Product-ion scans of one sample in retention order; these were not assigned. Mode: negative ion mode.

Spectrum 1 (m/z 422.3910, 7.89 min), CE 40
78.9578 14
140.0106 4
196.0372 9
225.1857 100
226.1884 5

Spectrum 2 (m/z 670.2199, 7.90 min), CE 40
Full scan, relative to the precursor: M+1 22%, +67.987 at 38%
57.0101 9
59.0126 67
78.9578 34
112.9845 27
140.0109 10
196.0372 41
213.9474 10
264.0272 13
267.2333 24
269.2129 53
362.7391 10
406.1122 11
466.2574 100
534.2463 25

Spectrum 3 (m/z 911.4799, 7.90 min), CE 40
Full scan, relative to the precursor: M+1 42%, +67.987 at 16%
78.9577 42
140.0107 13
196.0374 20
214.0479 14
218.8767 50
225.1851 85
269.2115 31
270.1133 6
422.2307 83
466.2574 100
542.4181 8

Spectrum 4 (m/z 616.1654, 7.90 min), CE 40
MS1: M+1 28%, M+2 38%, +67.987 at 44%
78.9583 25
102.9556 33
217.7529 29
224.8537 16
224.8755 15
225.1857 100
290.8845 15
422.2315 36
480.1936 38

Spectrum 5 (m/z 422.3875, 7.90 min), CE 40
78.9578 14
140.0106 4
196.0373 8
225.1857 100
226.1888 6

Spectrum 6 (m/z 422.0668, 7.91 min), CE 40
78.9578 13
140.0107 4
196.0372 8
225.1856 100
226.1885 3

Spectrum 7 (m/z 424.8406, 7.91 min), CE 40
78.9577 27
80.9619 5
140.0111 7
152.9946 2
196.0374 9
197.0412 6
198.0415 5
225.1596 2
225.1855 82
226.1889 75
227.1911 100
228.1951 6
256.2361 3

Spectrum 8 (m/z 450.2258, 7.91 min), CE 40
78.9576 35
110.9750 9
195.0956 9
221.8378 9
225.1854 100
244.0344 10
253.2172 98
282.2493 15
283.2295 13
283.2619 48
294.0357 9
450.2217 15

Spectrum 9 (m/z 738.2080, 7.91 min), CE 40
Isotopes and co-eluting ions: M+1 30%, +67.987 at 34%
59.0128 69
78.9581 48
112.9846 97
196.0376 59
224.8591 50
224.8813 36
269.2132 100
273.1899 36
368.2476 31
463.7580 30
466.2598 63
534.2446 37
535.5480 31
620.9445 32

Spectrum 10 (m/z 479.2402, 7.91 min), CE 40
59.0127 80
78.9579 51
152.9965 25
167.0103 35
206.8969 42
219.0850 100
219.1108 36
225.1854 93
251.2020 71
274.8839 29
282.2160 66
294.1880 20
311.2240 46
422.2324 42

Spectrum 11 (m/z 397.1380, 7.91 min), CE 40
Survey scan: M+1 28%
78.9577 2
90.9323 6
115.9191 2
146.9219 5
167.0867 31
192.9279 7
218.8533 5
218.8755 3
219.0768 4
219.1142 2
229.0427 2
356.9781 2
381.1069 8
397.1381 100

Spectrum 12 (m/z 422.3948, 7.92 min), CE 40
78.9578 14
140.0107 4
196.0372 9
225.1856 100
226.1886 5

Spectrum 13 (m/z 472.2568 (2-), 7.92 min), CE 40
78.9575 8
142.8668 8
152.9948 20
217.7828 100
227.2006 61
303.4568 12
472.2561 19
652.2485 8
717.3316 8
737.4479 9

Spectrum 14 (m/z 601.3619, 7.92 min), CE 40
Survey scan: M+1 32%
59.0127 28
78.9580 18
90.9329 6
146.9221 9
186.0872 7
218.8733 55
240.9685 6
256.8809 7
267.2325 100
269.2125 15
466.2598 30
491.8974 7
534.2457 12
601.3674 27

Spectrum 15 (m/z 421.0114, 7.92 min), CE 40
78.9578 17
140.0106 4
152.9946 5
196.0372 8
214.0468 2
225.1855 100
253.2169 15

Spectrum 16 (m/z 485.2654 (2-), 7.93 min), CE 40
78.9579 100
130.9288 11
152.9947 50
219.9866 76
225.7770 12
227.2014 96
242.0082 12
253.2162 88
271.9482 12
367.1540 13
527.0480 13
591.8458 12
754.2501 15
768.5450 13

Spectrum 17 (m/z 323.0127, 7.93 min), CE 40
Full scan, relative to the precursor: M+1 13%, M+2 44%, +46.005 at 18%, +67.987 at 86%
78.9578 58
170.9452 32
178.9924 35
198.9969 50
221.0858 97
221.1120 60
234.9980 50
282.9807 62
302.9859 100

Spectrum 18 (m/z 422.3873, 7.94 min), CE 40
78.9578 13
140.0107 5
196.0372 8
225.1856 100
226.1884 5

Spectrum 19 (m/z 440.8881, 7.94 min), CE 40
64.9436 22
125.8794 21
126.9079 21
146.9597 41
174.9544 88
224.8769 28
304.9128 100
380.9807 23
386.2652 25

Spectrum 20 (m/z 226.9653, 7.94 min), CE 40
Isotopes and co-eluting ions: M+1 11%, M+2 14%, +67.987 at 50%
86.9926 12
92.9948 5
102.9873 23
114.9876 14
130.9824 100
142.9915 14
150.1401 4
158.9774 100
159.9789 6
162.9978 12
178.9925 6
206.9879 5
220.7580 20

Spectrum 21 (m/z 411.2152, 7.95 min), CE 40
59.0126 71
78.9579 21
138.9100 16
185.0210 17
206.8970 79
243.1960 100
274.8853 46
302.9875 12
370.9951 16
374.8232 11
404.8615 14
411.2181 31

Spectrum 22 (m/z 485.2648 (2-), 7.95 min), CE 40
78.9578 100
87.0012 11
100.1395 10
152.9949 58
176.8557 11
218.6739 82
227.2007 83
253.2171 83
262.5540 10
331.2849 11
465.0153 10
495.0854 11
817.8406 11
861.2759 11

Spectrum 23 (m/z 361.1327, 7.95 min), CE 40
89.0223 4
157.0113 4
218.8349 15
218.8623 16
221.1539 4
236.1044 4
277.0377 10
280.9848 5
293.1789 7
300.9888 6
320.9952 5
340.9847 11
345.0993 6
361.1319 100

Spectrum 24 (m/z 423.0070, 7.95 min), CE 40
78.9578 16
140.0107 5
196.0372 10
225.1858 100
226.1889 22

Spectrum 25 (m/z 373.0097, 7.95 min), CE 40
64.9927 29
146.9601 79
174.9555 100
228.9897 67
236.9468 45
248.9960 56
254.0263 32
266.9840 32
304.9148 88
312.9872 40
332.9924 40
352.9887 56

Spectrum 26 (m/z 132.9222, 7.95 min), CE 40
100.9323 5
115.9195 100
116.9195 9
117.9171 5
132.9221 10

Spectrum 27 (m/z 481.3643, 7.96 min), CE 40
94.9248 32
151.8217 38
226.1891 42
253.2172 100
272.9954 38
457.8761 42

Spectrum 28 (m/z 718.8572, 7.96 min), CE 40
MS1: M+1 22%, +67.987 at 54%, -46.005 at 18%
78.9579 14
132.0517 9
146.9599 28
174.9549 100
242.9426 21
253.2164 12
310.9322 25
314.9313 9
356.2327 8
378.9182 27
548.9655 10

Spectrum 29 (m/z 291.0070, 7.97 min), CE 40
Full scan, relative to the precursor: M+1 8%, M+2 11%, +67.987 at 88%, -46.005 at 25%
78.9577 26
112.9843 26
116.9943 12
154.9720 12
166.9917 27
186.9985 52
202.9925 14
204.9874 18
207.0055 19
218.8997 100
222.9977 15
240.9887 15
250.9944 21
271.0033 15

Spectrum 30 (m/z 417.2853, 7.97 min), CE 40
53.9756 80
66.0553 71
125.9813 69
166.9153 61
233.0036 69
290.9848 87
326.9867 82
368.9790 79
376.9816 86
399.0961 100

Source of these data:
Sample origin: Edwardsiella tarda
Acquired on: Agilent 6470A
Material: Bacterial cells
Medium: M9 minimal medium
Strain: ATCC 15947
Time: 5 h
Treatment: control (no arginine)
This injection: sample source: Wild-type
Dataset: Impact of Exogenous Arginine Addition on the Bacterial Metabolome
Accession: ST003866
